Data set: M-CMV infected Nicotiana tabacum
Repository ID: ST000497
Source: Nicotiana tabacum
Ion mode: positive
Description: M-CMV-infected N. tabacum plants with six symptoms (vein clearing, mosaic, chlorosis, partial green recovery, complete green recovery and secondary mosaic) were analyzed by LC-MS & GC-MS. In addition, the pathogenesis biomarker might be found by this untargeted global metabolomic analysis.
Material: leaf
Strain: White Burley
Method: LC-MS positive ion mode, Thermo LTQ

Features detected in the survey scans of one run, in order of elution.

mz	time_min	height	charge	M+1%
549.3	1.93	1.4e4	-	-
311.2	1.93	1.4e4	-	-
374.2	1.93	1.3e4	-	-
443.9	1.93	6.0e4	1	25
432.1	1.93	5.3e4	1	27
296.9	1.93	3.1e4	-	-
264.9	1.93	1.8e4	-	-
556.1	1.93	1.6e4	-	-
299.1	1.93	1.4e4	-	-
431.1	1.93	1.4e4	-	-
225.2	1.94	5.9e4	-	-
270.1	1.94	5.0e4	1	26
284.1	1.94	4.7e4	-	-
226.2	1.94	2.4e4	-	-
289.2	1.94	2.1e4	-	-
250.1	1.94	1.9e4	-	-
298.1	1.94	1.8e4	-	-
295.3	1.95	3.3e4	-	-
283.4	1.95	1.7e4	-	-
101.1	1.95	1.5e4	-	-
139.1	1.95	1.4e4	-	-
235.1	1.96	2.3e4	-	-
118.1	1.96	5.7e4	-	-
295.9	1.96	2.4e4	-	-
224.1	1.96	2.1e4	-	-
324.1	1.96	1.7e4	-	-
121.1	1.96	1.5e4	-	-
440.6	1.96	1.4e4	-	-
176.1	1.97	4.1e4	-	-
91.0	1.97	3.7e4	-	-
275.3	1.97	2.0e4	-	-
449.2	1.97	2.0e4	1	25
92.1	1.97	1.9e4	-	-
597.6	1.98	1.6e4	-	-
361.3	1.99	4.0e4	1	32
219.2	1.99	2.4e4	-	-
138.1	1.99	2.1e4	-	-
849.7	1.99	1.3e4	-	-
209.3	1.99	2.6e4	-	-
246.1	1.99	1.9e4	-	-
